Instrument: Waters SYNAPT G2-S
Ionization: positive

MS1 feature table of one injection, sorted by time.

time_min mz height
9.29 775.517 5.5e2
9.29 605.400 4.9e2
9.29 842.585 4.9e2
9.31 540.446 7.5e3
9.31 496.420 6.9e3
9.31 747.466 2.0e3
9.31 479.395 1.9e3
9.31 511.360 1.5e3
9.31 791.490 1.3e3
9.31 732.508 1.2e3
9.31 527.334 7.9e2
9.31 776.536 7.5e2
9.31 557.404 5.8e2
9.31 636.981 4.6e2
9.31 468.385 4.3e2
9.31 313.185 4.1e2
9.31 668.617 3.9e2
9.33 435.368 5.7e3
9.33 309.279 4.9e3
9.33 555.386 4.5e3
9.33 594.457 4.3e3
9.33 452.394 3.7e3
9.33 659.413 3.6e3
9.33 571.360 3.3e3
9.33 347.316 3.1e3
9.33 703.439 2.7e3
9.33 325.272 2.3e3
9.33 369.297 2.2e3
9.33 151.097 2.0e3
9.33 385.272 2.0e3
9.33 533.405 1.8e3
9.33 687.463 1.3e3
9.33 550.430 1.2e3
9.33 133.086 1.0e3
9.33 709.509 9.9e2
9.33 429.294 9.2e2
9.33 573.366 5.7e2
9.33 600.409 5.3e2
9.33 533.318 4.1e2
9.34 599.413 4.5e3
